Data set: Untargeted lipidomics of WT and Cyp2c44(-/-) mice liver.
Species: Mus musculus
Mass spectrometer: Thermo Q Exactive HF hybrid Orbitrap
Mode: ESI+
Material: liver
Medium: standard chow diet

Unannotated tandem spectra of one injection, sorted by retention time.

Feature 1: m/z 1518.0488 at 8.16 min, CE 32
Peak m/z,RelativeIntensity [%]
124.9995,10
184.0728,100
730.5383,53
731.5421,3
756.5546,14

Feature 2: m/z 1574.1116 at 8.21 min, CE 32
Peak m/z,RelativeIntensity [%]
124.9995,12
184.0729,100
185.0764,6
780.5593,3
781.5544,3
782.5720,4
783.5762,2

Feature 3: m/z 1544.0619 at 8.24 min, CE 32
Peak m/z,RelativeIntensity [%]
124.9995,12
184.0728,100
185.0759,3
756.5543,6
780.5543,5
781.5568,3
782.5698,50
783.5730,4
806.5696,8

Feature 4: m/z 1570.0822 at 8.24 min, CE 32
Peak m/z,RelativeIntensity [%]
124.9995,11
184.0728,100
185.0764,7
756.5573,3
757.5573,2
782.5699,27
783.5732,23
807.5785,2
833.5892,2

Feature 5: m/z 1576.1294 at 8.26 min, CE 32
Peak m/z,RelativeIntensity [%]
124.9995,13
175.2292,3
184.0728,100
185.0762,7
782.5712,3
783.5730,2
794.5696,2
795.5732,2
1576.1365,3

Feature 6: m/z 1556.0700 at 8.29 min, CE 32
Peak m/z,RelativeIntensity [%]
124.9996,12
184.0729,100
185.0763,7
806.5704,39
807.5740,40
808.5728,3

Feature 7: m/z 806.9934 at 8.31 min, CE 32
Peak m/z,RelativeIntensity [%]
60.0808,4
86.0963,18
124.9995,10
184.0728,100
185.0764,2

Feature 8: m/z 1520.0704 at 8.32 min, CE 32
Peak m/z,RelativeIntensity [%]
124.9996,11
184.0728,100
300.9946,3
756.5543,5
806.5704,61
807.5753,4

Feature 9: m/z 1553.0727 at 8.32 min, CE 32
Peak m/z,RelativeIntensity [%]
124.9995,12
184.0728,100
185.0763,11
186.0773,3
806.5701,22
807.5726,4

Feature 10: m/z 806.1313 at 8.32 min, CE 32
Peak m/z,RelativeIntensity [%]
60.0808,4
86.0963,20
124.9995,11
184.0728,100

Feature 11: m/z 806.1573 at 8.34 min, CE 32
Peak m/z,RelativeIntensity [%]
60.0808,4
86.0963,17
124.9996,10
184.0729,100

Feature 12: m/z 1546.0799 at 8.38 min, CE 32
Peak m/z,RelativeIntensity [%]
124.9995,11
184.0729,100
782.5704,60
783.5738,4
806.5711,5
808.5872,9

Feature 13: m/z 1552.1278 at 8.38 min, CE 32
Peak m/z,RelativeIntensity [%]
124.9995,12
172.4510,2
184.0728,100
770.5706,4
782.5715,4
1552.1281,69

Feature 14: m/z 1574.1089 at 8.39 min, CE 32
Peak m/z,RelativeIntensity [%]
124.9995,12
184.0729,100
185.0763,4
782.5707,36
783.5736,9
784.5771,3
808.5854,3
809.5883,4

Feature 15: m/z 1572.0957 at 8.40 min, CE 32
Peak m/z,RelativeIntensity [%]
124.9995,12
184.0728,100
782.5704,44
783.5746,3
808.5861,16

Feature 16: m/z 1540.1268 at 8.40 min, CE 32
Peak m/z,RelativeIntensity [%]
124.9995,13
171.2294,3
184.0729,100
185.0762,6

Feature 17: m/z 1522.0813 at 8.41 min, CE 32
Peak m/z,RelativeIntensity [%]
124.9995,12
184.0728,100
185.0761,7
758.5708,3
759.5715,2
782.5699,24
783.5732,24
808.5858,5
809.5906,5

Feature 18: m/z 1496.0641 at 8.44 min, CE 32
Peak m/z,RelativeIntensity [%]
124.9995,11
184.0728,100
732.5540,63
733.5563,4
782.5712,3

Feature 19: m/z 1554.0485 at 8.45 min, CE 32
Peak m/z,RelativeIntensity [%]
107.0854,5
109.1010,7
117.0696,9
119.0852,8
121.1009,6
124.9995,11
129.0696,5
131.0853,11
133.1007,5
135.1162,5
143.0856,3
145.1010,5
159.1163,4
184.0728,98
185.0765,9
265.2525,4
300.9872,4
313.2737,4
339.2890,4
354.2791,4
623.5034,92
624.5068,72
649.5190,100
650.5224,86
764.5228,57
765.5264,52
790.5421,70
791.5453,71

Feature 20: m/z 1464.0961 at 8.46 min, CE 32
Peak m/z,RelativeIntensity [%]
124.9995,11
184.0728,100
185.0762,2
732.5543,3
1464.0979,71

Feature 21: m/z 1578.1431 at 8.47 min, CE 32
Peak m/z,RelativeIntensity [%]
124.9996,13
175.3422,3
184.0729,100
758.5705,5
820.5869,5
1578.1451,74

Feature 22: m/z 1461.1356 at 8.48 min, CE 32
Peak m/z,RelativeIntensity [%]
124.9995,13
184.0728,100
185.0762,6
703.5749,3
704.5781,3
758.5704,2
759.5735,2
1461.1416,2

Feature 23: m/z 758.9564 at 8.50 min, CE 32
Peak m/z,RelativeIntensity [%]
60.0808,4
86.0963,19
124.9996,12
184.0728,100
185.0760,2

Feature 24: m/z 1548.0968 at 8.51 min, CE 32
Peak m/z,RelativeIntensity [%]
124.9995,11
184.0728,100
185.0762,6
758.5703,35
759.5732,31
784.5855,9
785.5891,9

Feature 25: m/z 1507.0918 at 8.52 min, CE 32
Peak m/z,RelativeIntensity [%]
124.9996,10
184.0728,100
758.5701,63
759.5740,6

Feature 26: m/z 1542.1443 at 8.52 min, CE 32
Peak m/z,RelativeIntensity [%]
124.9995,13
171.4535,3
184.0727,100
185.0761,6
758.5703,2
784.5854,2
1542.1443,5

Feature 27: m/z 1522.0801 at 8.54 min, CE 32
Peak m/z,RelativeIntensity [%]
124.9995,11
184.0728,100
758.5701,70
759.5723,3

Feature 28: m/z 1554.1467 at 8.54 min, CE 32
Peak m/z,RelativeIntensity [%]
124.9995,13
172.7868,3
184.0728,100
185.0762,6
623.5036,6
624.5068,5
649.5189,7
650.5228,6
758.5694,3
764.5233,4
765.5267,4
790.5393,5
791.5419,5
796.5854,2
797.5887,2
1554.1539,5

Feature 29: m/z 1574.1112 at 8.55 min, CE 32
Peak m/z,RelativeIntensity [%]
124.9995,12
184.0728,100
185.0762,6
758.5703,2
784.5853,20
785.5893,18
808.5863,6
809.5887,7
810.5998,12
811.6036,9

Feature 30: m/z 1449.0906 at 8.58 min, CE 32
Peak m/z,RelativeIntensity [%]
125.0001,12
184.0726,100
247.1509,5
266.7278,5
300.9766,17
346.8497,6
596.7620,6
723.4323,6
784.5994,8
785.5778,9
834.5969,5

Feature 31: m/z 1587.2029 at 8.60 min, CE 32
Peak m/z,RelativeIntensity [%]
124.9995,12
176.3484,3
184.0728,100
753.6136,3
834.6015,4
1587.2019,71

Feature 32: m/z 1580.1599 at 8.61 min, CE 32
Peak m/z,RelativeIntensity [%]
124.9995,12
175.5658,3
184.0728,100
746.5692,4
834.6018,4
1580.1591,76

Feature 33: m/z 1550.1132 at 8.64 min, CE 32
Peak m/z,RelativeIntensity [%]
124.9994,12
184.0727,100
185.0762,6
834.6012,35
835.6039,40
836.6118,2

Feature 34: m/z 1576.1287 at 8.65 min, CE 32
Peak m/z,RelativeIntensity [%]
124.9995,12
184.0728,100
185.0762,5
810.6016,13
811.6049,12
834.6016,17
835.6047,19
836.6138,3

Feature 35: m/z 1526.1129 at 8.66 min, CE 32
Peak m/z,RelativeIntensity [%]
124.9995,12
184.0728,100
810.6010,72
811.6012,4

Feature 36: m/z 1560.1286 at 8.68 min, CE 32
Peak m/z,RelativeIntensity [%]
124.9995,11
184.0727,100
185.0764,3
810.6010,57
811.6041,4
836.6161,2

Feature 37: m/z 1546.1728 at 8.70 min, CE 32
Peak m/z,RelativeIntensity [%]
124.9995,12
171.7899,3
184.0728,100
185.0762,3
760.5855,3
786.6008,3
1546.1722,72

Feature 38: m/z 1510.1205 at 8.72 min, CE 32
Peak m/z,RelativeIntensity [%]
124.9995,10
184.0728,100
185.0763,6
760.5857,35
761.5889,32
786.6021,7
787.6047,7

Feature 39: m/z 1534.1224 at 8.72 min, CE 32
Peak m/z,RelativeIntensity [%]
124.9995,10
184.0729,100
185.0764,7
198.0882,2
300.9755,3
601.5162,4
602.5215,3
651.5339,5
652.5378,4
760.5833,2
792.5538,3
793.5618,4
810.6010,31
811.6050,38
812.6117,2

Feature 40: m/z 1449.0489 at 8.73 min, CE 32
Peak m/z,RelativeIntensity [%]
124.9995,12
184.0729,100
185.0760,7
734.5659,3
786.6017,32
787.6046,34

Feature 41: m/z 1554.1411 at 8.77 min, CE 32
Peak m/z,RelativeIntensity [%]
124.9995,11
184.0729,100
760.5858,5
761.5889,4
762.5923,2
786.6014,66
787.6047,4

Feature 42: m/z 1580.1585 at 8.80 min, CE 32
Peak m/z,RelativeIntensity [%]
124.9995,12
184.0728,100
786.6016,6
812.6166,69
813.6205,4

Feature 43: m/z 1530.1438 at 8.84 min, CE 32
Peak m/z,RelativeIntensity [%]
124.9995,11
184.0728,100
185.0765,2
760.5846,3
761.5878,4
762.5926,2
786.6011,19
812.6166,37
813.6198,2

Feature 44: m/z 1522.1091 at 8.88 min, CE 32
Peak m/z,RelativeIntensity [%]
105.0698,4
107.0853,3
109.1009,4
119.0851,3
121.1008,4
124.9995,11
184.0727,100
185.0763,9
294.3152,3
341.3041,3
361.2725,8
385.2721,3
387.2885,15
389.3040,4
392.2916,17
603.5335,58
604.5368,9
611.5406,3
629.5500,41
637.5555,20
744.5541,27
745.5529,4
746.6042,5
752.5594,17
770.5695,22
776.5627,3
777.5571,4
778.5742,49

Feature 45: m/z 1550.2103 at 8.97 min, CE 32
Peak m/z,RelativeIntensity [%]
124.9995,12
172.3492,3
184.0727,100
185.0762,6
1550.2230,2

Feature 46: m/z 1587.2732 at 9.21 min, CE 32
Peak m/z,RelativeIntensity [%]
124.9995,11
184.0729,100
787.6698,22
813.6849,32

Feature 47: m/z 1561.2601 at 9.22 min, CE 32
Peak m/z,RelativeIntensity [%]
124.9995,11
184.0728,100
185.0762,6
787.6700,30
788.6730,30

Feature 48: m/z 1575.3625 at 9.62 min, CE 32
Peak m/z,RelativeIntensity [%]
109.1012,2
135.0913,4
153.1021,4
184.0733,6
233.0682,8
251.0786,26
252.2686,8
253.2730,2
264.2682,100
264.3015,2
265.2716,20
282.2785,11
283.2822,2
300.9657,2
301.0074,5
313.0346,3
331.0449,36
614.6205,4
615.6218,3
632.6340,58
633.6374,41
953.5459,10
954.5420,2

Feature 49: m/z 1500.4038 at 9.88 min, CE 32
Peak m/z,RelativeIntensity [%]
149.0446,31
167.0551,46
221.0840,37
225.0425,65
226.0433,11
239.0945,88
240.0953,17
281.0506,13
283.0283,11
285.0085,28
295.1030,28
299.0613,100
300.0624,25
301.0587,14
344.9759,16
355.0692,94
356.0694,37
357.0680,20
359.0281,43
360.0274,13
369.1214,18
429.0878,68
430.0883,31
431.0856,20
503.1062,32
504.1070,18
505.1057,14
601.5193,11

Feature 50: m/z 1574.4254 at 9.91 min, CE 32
Peak m/z,RelativeIntensity [%]
149.0446,31
167.0550,49
221.0841,37
225.0426,73
226.0431,14
227.0194,10
239.0946,94
240.0952,19
281.0508,14
283.0291,15
285.0086,28
295.1030,28
299.0612,100
300.0620,26
301.0594,13
344.9750,16
355.0693,96
356.0699,34
357.0674,18
359.0279,41
360.0284,12
369.1212,20
429.0877,70
430.0883,32
431.0860,18
503.1060,30
504.1083,17
505.1053,11

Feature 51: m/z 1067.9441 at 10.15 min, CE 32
Peak m/z,RelativeIntensity [%]
86.0963,14
124.9995,10
184.0729,100
783.6755,3
1067.9418,17
